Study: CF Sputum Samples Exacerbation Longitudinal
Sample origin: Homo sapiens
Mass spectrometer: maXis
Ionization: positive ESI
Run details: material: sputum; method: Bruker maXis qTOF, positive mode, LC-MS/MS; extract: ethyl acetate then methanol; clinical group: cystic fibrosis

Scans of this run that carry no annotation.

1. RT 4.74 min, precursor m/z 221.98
97.97 : 75, 101.95 : 55, 116.93 : 85, 122.95 : 78, 125.99 : 42, 140.96 : 100, 162.94 : 73, 176.98 : 47, 199.93 : 45, 201.46 : 48

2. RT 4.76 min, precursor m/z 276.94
99.99 : 44, 134.94 : 47, 162.94 : 35, 173.06 : 30, 180.95 : 46, 183.91 : 40, 194.93 : 40, 230.93 : 40, 234.95 : 100, 242.92 : 30

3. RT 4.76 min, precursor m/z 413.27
189.01 : 48, 201.42 : 51, 292.91 : 73, 301.84 : 51, 306.96 : 50, 316.86 : 83, 334.86 : 72, 352.87 : 84, 354.74 : 52, 370.89 : 100

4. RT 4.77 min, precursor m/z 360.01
260.92 : 59, 288.89 : 59, 290.90 : 67, 300.41 : 81, 309.42 : 59, 320.91 : 100, 331.22 : 73, 333.26 : 83, 338.90 : 78, 356.92 : 85

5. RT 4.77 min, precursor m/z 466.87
140.14 : 32, 291.90 : 35, 331.94 : 39, 334.86 : 53, 346.48 : 41, 358.88 : 38, 370.89 : 100, 375.32 : 44, 377.86 : 34, 410.32 : 31

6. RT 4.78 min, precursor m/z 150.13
93.07 : 5, 106.07 : 4, 116.94 : 4, 120.08 : 17, 121.09 : 5, 134.10 : 44, 135.10 : 100, 136.11 : 15, 148.11 : 5, 150.13 : 16

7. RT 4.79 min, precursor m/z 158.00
88.95 : 46, 106.97 : 100, 115.97 : 45, 116.93 : 56, 124.98 : 47, 133.98 : 49, 138.95 : 44, 142.99 : 44, 143.99 : 46, 152.96 : 74

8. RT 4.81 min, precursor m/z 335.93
186.95 : 54, 203.08 : 64, 210.95 : 51, 241.41 : 56, 251.85 : 56, 283.90 : 52, 294.92 : 61, 296.91 : 68, 298.91 : 57, 312.91 : 100

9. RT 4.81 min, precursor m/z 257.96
106.96 : 28, 133.98 : 32, 158.93 : 32, 194.91 : 28, 198.92 : 42, 200.93 : 59, 216.93 : 36, 218.94 : 84, 234.95 : 31, 236.95 : 100

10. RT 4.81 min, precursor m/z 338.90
252.92 : 100, 257.94 : 60, 273.08 : 60, 282.91 : 56, 290.91 : 55, 295.94 : 54, 296.92 : 74, 298.91 : 65, 301.91 : 78, 304.94 : 68

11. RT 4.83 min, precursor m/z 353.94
194.91 : 56, 212.92 : 66, 230.94 : 56, 272.89 : 80, 276.89 : 68, 294.87 : 51, 296.92 : 90, 314.82 : 56, 330.93 : 100, 335.17 : 50

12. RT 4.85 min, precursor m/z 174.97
54.56 : 29, 106.96 : 24, 131.98 : 26, 134.94 : 31, 138.95 : 62, 140.96 : 25, 156.96 : 29, 158.96 : 24, 162.97 : 27, 174.97 : 100

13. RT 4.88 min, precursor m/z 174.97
116.47 : 40, 116.93 : 54, 122.95 : 42, 133.98 : 51, 135.96 : 44, 144.01 : 49, 157.96 : 47, 160.98 : 58, 164.98 : 46, 174.98 : 100

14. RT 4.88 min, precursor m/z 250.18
134.95 : 63, 164.93 : 100, 178.41 : 75, 181.07 : 58, 192.44 : 64, 200.95 : 53, 201.44 : 54, 209.95 : 53, 234.94 : 92, 238.92 : 95

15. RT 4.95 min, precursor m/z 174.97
88.02 : 48, 108.96 : 43, 116.97 : 43, 120.94 : 47, 134.94 : 66, 140.95 : 66, 154.96 : 45, 156.97 : 73, 158.97 : 100, 174.98 : 66

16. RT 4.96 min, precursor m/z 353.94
230.93 : 100, 238.50 : 37, 274.18 : 37, 286.91 : 36, 287.18 : 34, 292.91 : 35, 294.91 : 62, 315.89 : 35, 331.93 : 36, 336.96 : 34

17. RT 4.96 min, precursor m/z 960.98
169.06 : 64, 218.14 : 82, 227.12 : 75, 296.67 : 81, 435.74 : 79, 478.81 : 100, 661.37 : 67, 813.41 : 93, 830.93 : 67, 940.97 : 64

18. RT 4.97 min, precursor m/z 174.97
115.97 : 51, 122.95 : 37, 124.46 : 40, 133.98 : 100, 134.98 : 39, 138.95 : 53, 140.96 : 64, 152.95 : 38, 156.96 : 56, 174.97 : 52

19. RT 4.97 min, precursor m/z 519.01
395.51 : 52, 424.48 : 65, 433.49 : 45, 435.92 : 39, 442.51 : 41, 451.51 : 66, 462.86 : 40, 472.95 : 41, 498.50 : 100, 507.51 : 64

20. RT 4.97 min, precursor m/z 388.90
105.04 : 56, 149.02 : 100, 173.05 : 52, 204.92 : 45, 258.98 : 47, 285.90 : 48, 290.90 : 51, 313.88 : 45, 317.94 : 45, 359.86 : 51

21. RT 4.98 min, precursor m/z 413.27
276.90 : 66, 316.86 : 91, 322.89 : 63, 334.87 : 70, 350.88 : 91, 351.88 : 63, 352.87 : 100, 368.89 : 76, 370.89 : 86, 371.88 : 76

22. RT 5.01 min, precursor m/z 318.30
106.09 : 18, 114.09 : 18, 132.10 : 100, 150.11 : 78, 242.25 : 19, 256.26 : 16, 274.28 : 36, 275.28 : 30, 296.91 : 19, 318.30 : 60

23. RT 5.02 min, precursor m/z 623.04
102.06 : 33, 220.90 : 37, 356.87 : 32, 429.84 : 42, 451.99 : 33, 477.98 : 36, 520.80 : 36, 540.01 : 40, 558.02 : 47, 623.04 : 100

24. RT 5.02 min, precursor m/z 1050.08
129.05 : 100, 204.09 : 45, 430.24 : 44, 816.81 : 51, 889.25 : 49, 903.90 : 52, 904.68 : 39, 924.69 : 44, 933.59 : 43, 1005.97 : 37

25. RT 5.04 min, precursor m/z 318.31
132.10 : 100, 142.94 : 42, 150.12 : 45, 180.95 : 45, 186.92 : 44, 210.45 : 43, 221.94 : 49, 259.39 : 46, 260.90 : 55, 296.93 : 45

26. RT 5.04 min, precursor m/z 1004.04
159.08 : 25, 228.17 : 20, 259.16 : 22, 351.65 : 29, 494.82 : 16, 821.72 : 17, 833.30 : 18, 918.67 : 18, 944.01 : 100, 946.00 : 19

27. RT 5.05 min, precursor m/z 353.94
194.91 : 100, 212.92 : 45, 231.07 : 56, 232.93 : 50, 258.88 : 67, 272.89 : 54, 276.90 : 48, 281.60 : 53, 290.90 : 67, 318.88 : 52

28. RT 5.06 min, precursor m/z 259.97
115.97 : 28, 134.94 : 29, 158.97 : 30, 191.95 : 30, 198.92 : 62, 200.93 : 69, 216.94 : 58, 218.94 : 54, 236.95 : 100, 252.95 : 65

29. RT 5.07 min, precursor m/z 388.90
149.03 : 100, 276.89 : 37, 281.89 : 36, 291.39 : 39, 299.91 : 45, 310.93 : 36, 329.90 : 48, 330.39 : 38, 352.87 : 44, 387.25 : 42

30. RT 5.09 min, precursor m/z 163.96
97.96 : 46, 115.97 : 97, 116.54 : 64, 133.98 : 100, 138.02 : 83, 142.93 : 49, 142.99 : 97, 143.48 : 89, 152.96 : 56, 164.14 : 49

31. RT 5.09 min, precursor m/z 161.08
96.03 : 66, 99.04 : 57, 101.95 : 96, 105.04 : 60, 107.54 : 54, 112.54 : 55, 117.05 : 65, 122.02 : 98, 146.08 : 100, 152.95 : 60

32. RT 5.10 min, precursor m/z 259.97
101.95 : 56, 198.92 : 73, 199.92 : 54, 200.93 : 95, 211.91 : 47, 218.94 : 100, 234.95 : 54, 236.95 : 65, 254.97 : 40, 256.90 : 43

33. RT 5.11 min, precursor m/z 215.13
116.93 : 47, 134.95 : 87, 156.96 : 47, 165.96 : 49, 174.98 : 46, 193.95 : 51, 200.95 : 48, 201.45 : 49, 207.03 : 43, 209.95 : 100

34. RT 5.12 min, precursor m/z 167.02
93.07 : 71, 108.91 : 84, 116.47 : 91, 117.46 : 100, 133.98 : 93, 134.48 : 67, 134.94 : 91, 135.05 : 64, 143.99 : 93, 147.06 : 91

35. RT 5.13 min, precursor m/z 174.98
97.96 : 64, 116.93 : 63, 122.05 : 63, 122.95 : 88, 130.93 : 61, 133.98 : 63, 138.94 : 64, 138.96 : 89, 156.96 : 100, 174.97 : 98

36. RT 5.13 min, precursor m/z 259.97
115.97 : 22, 133.98 : 23, 184.91 : 21, 200.93 : 37, 216.93 : 34, 218.94 : 45, 219.93 : 27, 236.95 : 100, 252.95 : 27, 254.96 : 30

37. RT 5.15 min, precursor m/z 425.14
224.89 : 47, 248.97 : 57, 258.91 : 50, 312.38 : 48, 312.83 : 48, 313.21 : 100, 321.93 : 53, 345.54 : 54, 354.89 : 72, 378.88 : 57

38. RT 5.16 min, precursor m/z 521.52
336.48 : 51, 377.48 : 52, 399.23 : 59, 410.17 : 69, 451.50 : 100, 468.13 : 54, 475.30 : 55, 480.51 : 63, 498.50 : 55, 507.51 : 76

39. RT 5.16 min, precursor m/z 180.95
98.96 : 62, 101.95 : 75, 115.97 : 57, 116.93 : 100, 116.97 : 58, 122.95 : 60, 130.04 : 67, 140.96 : 56, 152.95 : 68, 160.94 : 62

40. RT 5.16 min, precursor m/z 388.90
105.07 : 100, 106.08 : 40, 117.94 : 27, 121.07 : 44, 149.02 : 49, 300.90 : 32, 320.39 : 33, 334.38 : 31, 365.87 : 28, 370.88 : 35

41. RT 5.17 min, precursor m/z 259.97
126.02 : 21, 186.08 : 21, 194.91 : 21, 199.92 : 31, 200.93 : 35, 212.93 : 22, 218.94 : 81, 234.95 : 33, 236.95 : 100, 254.96 : 24

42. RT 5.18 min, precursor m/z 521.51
395.49 : 51, 406.49 : 53, 409.16 : 100, 410.17 : 91, 442.48 : 61, 447.52 : 56, 489.99 : 53, 498.50 : 88, 507.47 : 58, 507.51 : 63

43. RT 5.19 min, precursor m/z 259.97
124.97 : 22, 140.42 : 23, 198.92 : 46, 200.93 : 56, 217.93 : 24, 218.94 : 100, 234.94 : 35, 236.95 : 60, 237.95 : 21, 254.96 : 28

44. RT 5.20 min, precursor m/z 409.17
196.93 : 12, 270.28 : 12, 278.86 : 13, 300.18 : 14, 312.91 : 16, 316.85 : 15, 334.86 : 16, 349.40 : 13, 370.89 : 32, 409.17 : 100

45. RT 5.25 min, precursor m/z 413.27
140.14 : 42, 274.90 : 55, 301.14 : 61, 334.87 : 77, 354.88 : 46, 368.89 : 100, 370.89 : 65, 371.88 : 61, 388.90 : 59, 398.39 : 44

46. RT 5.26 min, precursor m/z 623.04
224.47 : 43, 395.97 : 41, 477.99 : 69, 517.27 : 44, 540.00 : 43, 555.81 : 39, 558.04 : 39, 562.16 : 36, 621.42 : 55, 623.04 : 100

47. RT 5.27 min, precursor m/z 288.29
106.09 : 100, 169.11 : 57, 185.90 : 65, 210.39 : 59, 220.01 : 56, 224.91 : 56, 234.95 : 62, 261.92 : 74, 263.94 : 61, 288.29 : 84

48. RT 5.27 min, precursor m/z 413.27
119.09 : 100, 292.92 : 82, 297.91 : 48, 318.96 : 46, 328.87 : 49, 334.37 : 54, 336.38 : 49, 352.89 : 53, 368.89 : 56, 370.89 : 93

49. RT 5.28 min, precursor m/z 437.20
169.40 : 33, 288.90 : 37, 294.55 : 40, 303.13 : 36, 303.88 : 32, 307.95 : 37, 357.37 : 32, 370.40 : 32, 373.52 : 43, 437.20 : 100

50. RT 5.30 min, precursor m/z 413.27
290.92 : 39, 310.92 : 64, 316.84 : 47, 319.41 : 37, 325.88 : 32, 332.87 : 37, 336.86 : 32, 352.88 : 100, 370.89 : 100, 372.89 : 30

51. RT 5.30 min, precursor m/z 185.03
88.95 : 38, 101.95 : 53, 124.97 : 65, 125.98 : 41, 127.95 : 43, 133.98 : 100, 138.73 : 37, 142.99 : 86, 154.96 : 38, 174.99 : 38

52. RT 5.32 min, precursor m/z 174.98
97.96 : 27, 115.97 : 34, 120.94 : 41, 122.95 : 30, 137.95 : 26, 138.95 : 25, 140.96 : 43, 156.96 : 100, 158.97 : 42, 174.98 : 41

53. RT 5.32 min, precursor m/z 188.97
103.96 : 81, 106.02 : 48, 116.93 : 53, 134.09 : 100, 134.94 : 91, 135.96 : 53, 139.02 : 46, 154.96 : 58, 174.88 : 52, 176.90 : 42

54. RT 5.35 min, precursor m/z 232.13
106.97 : 25, 135.44 : 24, 160.08 : 25, 161.08 : 23, 173.94 : 24, 175.10 : 34, 184.94 : 26, 188.07 : 100, 202.09 : 33, 203.10 : 25

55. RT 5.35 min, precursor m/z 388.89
149.03 : 62, 215.93 : 56, 242.91 : 59, 268.17 : 55, 284.87 : 56, 291.41 : 100, 314.85 : 57, 327.93 : 60, 350.38 : 61, 367.19 : 61

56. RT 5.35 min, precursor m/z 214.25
88.95 : 52, 98.00 : 60, 107.96 : 55, 121.03 : 54, 130.93 : 59, 133.99 : 55, 134.48 : 100, 152.95 : 68, 154.96 : 64, 163.98 : 53

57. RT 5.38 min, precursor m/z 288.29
97.99 : 22, 106.09 : 25, 144.00 : 23, 166.29 : 26, 174.90 : 30, 184.90 : 39, 227.26 : 22, 267.92 : 21, 270.28 : 72, 288.30 : 100

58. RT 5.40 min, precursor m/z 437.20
197.11 : 9, 257.90 : 10, 293.18 : 8, 302.88 : 8, 304.13 : 10, 305.90 : 9, 314.94 : 11, 331.87 : 10, 388.85 : 8, 437.20 : 100

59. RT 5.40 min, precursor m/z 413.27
119.08 : 76, 292.91 : 100, 316.86 : 69, 320.83 : 53, 332.87 : 74, 334.87 : 64, 352.87 : 91, 368.89 : 57, 370.88 : 87, 388.91 : 69

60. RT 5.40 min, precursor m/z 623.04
290.95 : 71, 315.30 : 69, 345.87 : 70, 374.86 : 92, 398.86 : 72, 416.77 : 72, 423.83 : 89, 437.19 : 100, 540.01 : 92, 623.03 : 70

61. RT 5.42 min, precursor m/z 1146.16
221.16 : 39, 225.15 : 69, 627.27 : 30, 859.31 : 31, 921.76 : 63, 943.99 : 71, 944.01 : 100, 945.01 : 32, 1002.11 : 35, 1022.58 : 37

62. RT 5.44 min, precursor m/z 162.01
88.95 : 64, 99.00 : 49, 106.96 : 47, 116.93 : 100, 120.02 : 76, 131.98 : 60, 133.98 : 68, 134.10 : 48, 136.94 : 55, 146.09 : 66

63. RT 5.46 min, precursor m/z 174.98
98.00 : 41, 122.95 : 56, 126.01 : 43, 138.95 : 43, 146.09 : 43, 156.96 : 76, 158.98 : 62, 164.47 : 56, 168.97 : 43, 174.98 : 100

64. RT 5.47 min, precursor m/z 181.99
106.97 : 100, 107.08 : 76, 118.93 : 97, 120.95 : 80, 124.97 : 84, 128.09 : 70, 133.98 : 76, 140.96 : 73, 142.98 : 84, 156.97 : 84

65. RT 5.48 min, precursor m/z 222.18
116.93 : 64, 120.96 : 36, 123.08 : 37, 134.95 : 52, 140.96 : 58, 157.94 : 39, 158.97 : 100, 159.98 : 34, 168.97 : 35, 176.98 : 51

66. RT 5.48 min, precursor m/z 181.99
97.96 : 76, 100.94 : 56, 120.02 : 58, 124.98 : 71, 133.98 : 82, 134.94 : 100, 140.96 : 60, 142.98 : 62, 154.91 : 75, 177.99 : 70

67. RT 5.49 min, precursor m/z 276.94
176.90 : 63, 193.96 : 64, 204.92 : 72, 208.95 : 60, 226.91 : 60, 229.94 : 70, 230.44 : 60, 233.10 : 100, 234.96 : 62, 259.41 : 62

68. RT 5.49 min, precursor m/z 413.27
119.09 : 67, 249.51 : 46, 316.86 : 58, 332.87 : 100, 334.86 : 86, 350.88 : 46, 352.87 : 64, 368.90 : 45, 370.89 : 99, 388.88 : 44

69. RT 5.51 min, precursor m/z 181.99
116.94 : 100, 122.95 : 59, 124.97 : 46, 133.98 : 84, 136.98 : 41, 140.96 : 66, 142.98 : 42, 152.95 : 71, 156.98 : 42, 158.97 : 70

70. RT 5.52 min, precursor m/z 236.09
133.95 : 60, 160.07 : 48, 164.97 : 50, 167.05 : 48, 173.93 : 100, 200.95 : 64, 216.92 : 88, 221.66 : 50, 222.94 : 48, 224.41 : 48

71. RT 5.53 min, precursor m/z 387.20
99.99 : 7, 101.06 : 12, 175.02 : 100, 176.02 : 8, 181.03 : 19, 227.05 : 20, 231.08 : 18, 275.07 : 17, 331.14 : 27, 332.13 : 10

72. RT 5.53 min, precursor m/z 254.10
136.93 : 60, 155.96 : 83, 165.43 : 61, 196.94 : 90, 203.92 : 64, 205.92 : 63, 213.93 : 100, 215.43 : 63, 220.55 : 59, 234.95 : 76

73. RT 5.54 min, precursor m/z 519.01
339.91 : 36, 344.95 : 36, 353.88 : 38, 375.86 : 48, 394.86 : 36, 395.49 : 100, 430.38 : 39, 442.50 : 64, 451.50 : 89, 486.26 : 38

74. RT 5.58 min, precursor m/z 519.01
339.47 : 71, 387.86 : 65, 393.05 : 67, 407.03 : 64, 417.03 : 64, 427.33 : 61, 451.50 : 82, 498.50 : 100, 507.50 : 62, 519.15 : 87

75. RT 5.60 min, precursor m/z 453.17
179.08 : 37, 249.13 : 36, 258.95 : 35, 260.57 : 36, 298.89 : 40, 340.00 : 38, 359.26 : 35, 380.85 : 37, 389.84 : 36, 453.17 : 100

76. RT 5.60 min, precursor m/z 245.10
98.97 : 21, 107.09 : 80, 110.98 : 39, 119.09 : 21, 135.08 : 100, 159.00 : 35, 177.09 : 20, 230.93 : 31, 239.94 : 24, 244.86 : 21

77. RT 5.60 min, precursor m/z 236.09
97.99 : 53, 98.98 : 100, 123.54 : 52, 135.04 : 48, 135.08 : 71, 136.08 : 83, 164.93 : 48, 181.45 : 48, 187.95 : 50, 200.93 : 59

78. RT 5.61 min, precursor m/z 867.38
288.09 : 3, 322.17 : 3, 437.20 : 3, 438.21 : 3, 453.17 : 100, 454.17 : 21, 455.18 : 14, 456.19 : 2, 706.56 : 3, 744.63 : 3

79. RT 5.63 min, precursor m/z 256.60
107.09 : 57, 131.05 : 43, 135.08 : 100, 141.92 : 40, 158.93 : 42, 169.05 : 65, 218.94 : 42, 235.95 : 52, 248.94 : 57, 252.96 : 70

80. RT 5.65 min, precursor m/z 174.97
97.99 : 29, 107.96 : 37, 115.97 : 35, 116.93 : 100, 122.95 : 50, 140.96 : 58, 156.97 : 49, 157.96 : 50, 172.97 : 30, 174.98 : 48

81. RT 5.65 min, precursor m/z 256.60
98.98 : 27, 110.98 : 28, 151.11 : 26, 172.07 : 37, 176.94 : 35, 196.96 : 28, 207.92 : 34, 231.43 : 27, 234.95 : 100, 252.95 : 48

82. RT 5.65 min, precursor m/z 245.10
135.08 : 77, 140.99 : 100, 144.00 : 59, 167.05 : 60, 169.05 : 64, 171.15 : 64, 195.91 : 58, 200.95 : 58, 211.95 : 65, 223.91 : 67

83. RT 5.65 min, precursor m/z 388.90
139.07 : 43, 149.02 : 100, 276.89 : 57, 281.39 : 54, 284.85 : 41, 297.50 : 41, 310.93 : 55, 328.89 : 56, 341.86 : 41, 389.23 : 45

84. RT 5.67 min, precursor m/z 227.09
101.95 : 100, 126.97 : 46, 133.46 : 47, 162.01 : 46, 167.01 : 57, 184.97 : 81, 187.93 : 53, 193.83 : 48, 196.19 : 49, 200.95 : 52

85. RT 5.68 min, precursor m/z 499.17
235.06 : 53, 251.06 : 44, 323.10 : 48, 337.11 : 43, 362.89 : 35, 375.88 : 34, 392.90 : 38, 408.82 : 35, 437.20 : 84, 438.20 : 100

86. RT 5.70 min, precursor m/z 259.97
194.96 : 34, 200.93 : 97, 216.93 : 39, 218.94 : 43, 219.94 : 40, 234.95 : 38, 236.95 : 100, 252.95 : 51, 254.96 : 61, 255.96 : 35

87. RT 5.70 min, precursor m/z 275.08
134.94 : 100, 162.94 : 69, 172.96 : 62, 178.99 : 60, 201.91 : 63, 203.91 : 58, 210.95 : 62, 234.96 : 90, 245.44 : 65, 252.93 : 59

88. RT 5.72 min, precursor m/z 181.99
97.93 : 55, 101.95 : 76, 103.97 : 55, 104.01 : 54, 120.96 : 68, 122.95 : 53, 133.98 : 100, 140.96 : 75, 158.97 : 56, 174.98 : 54

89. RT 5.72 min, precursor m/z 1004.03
102.06 : 38, 603.23 : 34, 683.34 : 36, 873.05 : 59, 891.12 : 46, 904.56 : 35, 908.67 : 50, 944.00 : 100, 944.99 : 44, 945.04 : 44

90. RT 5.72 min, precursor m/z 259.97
136.08 : 30, 200.93 : 100, 201.92 : 52, 218.94 : 85, 230.93 : 32, 234.94 : 64, 236.95 : 65, 237.95 : 41, 252.96 : 76, 254.95 : 49

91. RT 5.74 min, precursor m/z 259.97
152.95 : 25, 200.93 : 68, 218.94 : 32, 222.95 : 31, 234.94 : 33, 236.95 : 100, 237.95 : 25, 238.94 : 41, 252.95 : 25, 254.97 : 38

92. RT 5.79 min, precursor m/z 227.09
101.95 : 42, 105.07 : 28, 107.09 : 100, 110.98 : 33, 133.07 : 31, 135.08 : 87, 144.00 : 45, 147.12 : 30, 162.01 : 38, 182.94 : 30

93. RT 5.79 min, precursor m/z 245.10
98.98 : 77, 107.09 : 51, 123.04 : 63, 134.03 : 41, 135.08 : 100, 137.00 : 60, 143.01 : 35, 143.03 : 33, 169.05 : 86, 230.93 : 34

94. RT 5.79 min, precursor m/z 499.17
98.97 : 55, 112.99 : 57, 231.02 : 93, 233.05 : 59, 319.10 : 56, 337.10 : 100, 365.09 : 56, 396.84 : 57, 437.20 : 61, 472.18 : 80

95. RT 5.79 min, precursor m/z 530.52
264.14 : 100, 321.90 : 54, 389.37 : 56, 432.84 : 63, 437.20 : 62, 439.21 : 53, 451.50 : 57, 453.85 : 53, 498.99 : 58, 507.50 : 61

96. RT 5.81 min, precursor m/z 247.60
98.98 : 30, 107.09 : 100, 110.98 : 20, 114.04 : 19, 135.08 : 93, 138.03 : 24, 140.99 : 43, 143.00 : 27, 156.05 : 32, 169.05 : 19

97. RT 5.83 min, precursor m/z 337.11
180.93 : 54, 216.91 : 54, 247.08 : 56, 256.89 : 61, 276.91 : 57, 278.91 : 85, 288.90 : 62, 299.91 : 54, 312.91 : 100, 312.94 : 73

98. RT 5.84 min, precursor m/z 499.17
155.00 : 44, 217.06 : 53, 253.08 : 59, 277.06 : 46, 303.12 : 61, 319.09 : 44, 337.10 : 59, 365.09 : 98, 434.90 : 47, 438.21 : 100

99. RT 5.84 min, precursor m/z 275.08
98.97 : 55, 107.09 : 60, 119.09 : 59, 131.53 : 47, 135.08 : 100, 152.96 : 62, 169.05 : 93, 212.95 : 61, 214.98 : 41, 231.94 : 53

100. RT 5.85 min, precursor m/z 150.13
85.11 : 5, 91.06 : 8, 106.07 : 5, 118.07 : 7, 120.08 : 25, 121.09 : 6, 134.10 : 51, 135.11 : 100, 136.11 : 6, 150.13 : 22
